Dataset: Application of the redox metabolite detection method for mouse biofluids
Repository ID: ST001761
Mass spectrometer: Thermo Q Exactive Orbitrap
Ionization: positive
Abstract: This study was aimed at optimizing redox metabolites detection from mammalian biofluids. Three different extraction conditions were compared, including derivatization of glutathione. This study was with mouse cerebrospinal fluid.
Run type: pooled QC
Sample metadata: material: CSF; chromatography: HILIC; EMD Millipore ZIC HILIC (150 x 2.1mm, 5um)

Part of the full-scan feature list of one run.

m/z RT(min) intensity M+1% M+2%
875.772 19.75 2.7e4 - -
664.782 19.75 2.5e4 - -
855.763 19.75 2.5e4 - -
393.863 19.75 2.4e4 - -
813.772 19.75 2.2e4 - -
128.914 19.75 1.6e4 - -
729.791 19.77 3.3e4 - -
866.724 19.77 3.0e4 - -
932.698 19.77 2.7e4 - -
502.811 19.77 2.0e4 - -
124.076 19.77 1.9e4 - -
700.765 19.80 3.2e4 - -
550.812 19.80 3.1e4 - -
624.791 19.80 3.1e4 - -
643.836 19.80 3.1e4 - -
791.791 19.80 3.1e4 - -
526.829 19.80 2.7e4 - -
800.810 19.80 2.4e4 - -
858.724 19.80 2.1e4 - -
220.956 19.80 2.0e4 - -
820.721 19.80 2.0e4 - -
448.850 19.80 2.0e4 - -
763.747 19.80 1.9e4 - -
181.159 19.80 1.8e4 - -
168.138 19.80 1.8e4 - -
111.080 19.80 1.8e4 - -
225.196 19.80 1.7e4 - -
553.813 19.85 3.0e4 - -
655.764 19.88 2.5e4 - -
136.112 19.88 1.6e4 - -
272.914 19.90 3.2e4 - -
750.732 19.90 2.7e4 - -
644.768 19.90 2.6e4 - -
508.826 19.90 2.2e4 - -
190.050 19.90 2.2e4 - -
534.812 19.90 2.1e4 - -
476.198 19.90 1.8e4 - -
416.372 19.90 1.7e4 - -
109.065 19.90 1.7e4 - -
462.819 19.93 3.0e4 - -
316.904 19.93 3.0e4 - -
798.711 19.93 2.6e4 - -
622.784 19.93 2.5e4 - -
167.143 19.93 2.0e4 - -
133.065 19.93 1.9e4 - -
782.734 19.93 1.8e4 - -
162.953 19.93 1.8e4 - -
494.814 19.95 3.1e4 - -
568.782 19.95 2.5e4 - -
111.055 19.95 2.3e4 - -
450.850 19.95 2.0e4 - -
600.778 19.95 1.9e4 - -
152.070 19.95 1.8e4 - -
640.773 19.95 1.7e4 - -
172.116 19.95 1.5e4 - -
144.102 19.98 2.1e4 - -
133.101 19.98 2.0e4 - -
125.037 19.98 1.9e4 - -
405.299 19.98 1.7e4 - -
193.158 20.00 1.5e4 - -
538.805 20.03 3.0e4 - -
428.843 20.03 2.5e4 - -
472.833 20.03 2.2e4 - -
297.082 20.03 2.2e4 - -
406.861 20.03 2.0e4 - -
224.185 20.05 2.0e4 - -
107.085 20.05 1.8e4 - -
125.107 20.08 2.0e4 - -
198.112 20.08 1.4e4 - -
112.076 20.10 1.6e4 - -
200.164 20.10 1.5e4 - -
118.123 20.13 2.0e4 - -
240.943 20.13 1.9e4 - -
528.829 20.13 1.5e4 - -
422.838 20.15 2.6e4 - -
344.886 20.15 2.3e4 - -
760.217 20.15 2.0e4 - -
141.066 20.15 1.6e4 - -
96.081 20.15 1.6e4 - -
130.065 20.15 1.3e4 - -
466.827 20.18 2.5e4 - -
572.791 20.18 2.2e4 - -
400.349 20.18 2.0e4 - -
117.070 20.18 1.8e4 - -
146.081 20.18 1.1e4 - -
384.879 20.20 3.1e4 - -
145.170 20.20 1.8e4 - -
129.102 20.20 1.7e4 - -
300.910 20.20 1.6e4 - -
832.238 20.20 1.4e4 - -
211.200 20.20 1.4e4 - -
137.025 20.23 2.2e4 - -
133.101 20.23 1.9e4 - -
166.046 20.23 1.8e4 - -
390.830 20.23 1.7e4 - -
221.138 20.23 1.7e4 - -
255.231 20.23 1.1e4 - -
185.184 20.25 1.9e4 - -
540.795 20.25 1.4e4 - -
327.077 20.25 1.3e4 - -
193.159 20.28 2.0e4 - -
332.161 20.28 1.8e4 - -
185.092 20.28 1.7e4 - -
101.096 20.28 1.6e4 - -
258.887 20.28 1.6e4 - -
152.071 20.28 1.6e4 - -
687.199 20.28 1.3e4 - -
165.127 20.28 1.1e4 - -
371.100 20.30 1.9e4 - -
174.112 20.30 1.6e4 - -
107.085 20.30 1.6e4 - -
260.912 20.30 1.6e4 - -
247.226 20.30 1.6e4 - -
172.116 20.33 2.0e4 - -
456.813 20.33 1.9e4 - -
230.175 20.33 1.7e4 - -
198.962 20.35 1.8e4 - -
256.933 20.35 1.5e4 - -
227.163 20.35 1.5e4 - -
266.914 20.35 1.3e4 - -
289.933 20.38 1.7e4 - -
312.891 20.38 1.7e4 - -
418.855 20.38 1.6e4 - -
462.856 20.38 1.5e4 - -
331.011 20.38 1.2e4 - -
163.029 20.40 1.6e4 - -
251.164 20.40 1.6e4 - -
229.143 20.40 1.4e4 - -
83.085 20.40 1.2e4 - -
179.143 20.40 1.2e4 - -
382.843 20.43 2.0e4 - -
137.132 20.43 1.9e4 - -
164.107 20.43 1.7e4 - -
237.196 20.43 1.7e4 - -
213.148 20.43 1.6e4 - -
152.107 20.43 1.5e4 - -
223.980 20.43 1.4e4 - -
144.043 20.45 2.1e4 - -
305.251 20.45 1.9e4 - -
202.918 20.45 1.7e4 - -
172.141 20.45 1.6e4 - -
130.123 20.45 1.5e4 - -
225.185 20.45 1.3e4 - -
156.945 20.48 2.3e4 - -
255.231 20.48 1.3e4 - -
832.238 20.50 2.2e4 - -
181.086 20.50 1.7e4 - -
141.066 20.50 1.7e4 - -
117.102 20.50 1.7e4 - -
112.039 20.50 1.3e4 - -
342.169 20.50 1.2e4 - -
430.823 20.50 1.0e4 - -
440.874 20.53 2.3e4 - -
231.159 20.53 1.6e4 - -
129.066 20.53 1.5e4 - -
359.922 20.53 1.4e4 - -
306.857 20.55 1.9e4 - -
338.853 20.55 1.8e4 - -
121.065 20.58 1.9e4 - -
222.917 20.58 1.7e4 - -
118.123 20.58 1.6e4 - -
111.080 20.58 1.3e4 - -
237.185 20.58 1.0e4 - -
356.890 20.60 1.9e4 - -
278.268 20.60 1.7e4 - -
150.128 20.60 1.6e4 - -
124.076 20.60 1.5e4 - -
106.086 20.60 9.4e3 - -
298.959 20.63 2.0e4 - -
159.101 20.63 1.4e4 - -
335.906 20.63 1.4e4 - -
116.002 20.63 1.4e4 - -
266.865 20.65 2.7e4 - -
224.912 20.65 2.0e4 - -
227.128 20.65 1.5e4 - -
108.081 20.65 1.3e4 - -
154.050 20.65 1.2e4 - -
199.000 20.65 1.1e4 - -
173.017 20.68 1.8e4 - -
211.200 20.70 1.0e4 - -
258.888 20.73 1.7e4 - -
241.216 20.73 1.3e4 - -
165.127 20.73 1.3e4 - -
266.914 20.73 1.3e4 - -
297.082 20.76 2.3e4 - -
211.096 20.76 1.8e4 - -
205.143 20.76 1.5e4 - -
344.886 20.78 1.6e4 - -
306.901 20.78 1.6e4 - -
166.097 20.78 1.4e4 - -
96.044 20.78 1.1e4 - -
275.956 20.81 1.3e4 - -
199.980 20.83 1.5e4 - -
130.065 20.83 1.5e4 - -
275.163 20.86 1.7e4 - -
275.978 20.86 1.5e4 - -
154.123 20.86 1.4e4 - -
356.890 20.91 1.2e4 - -
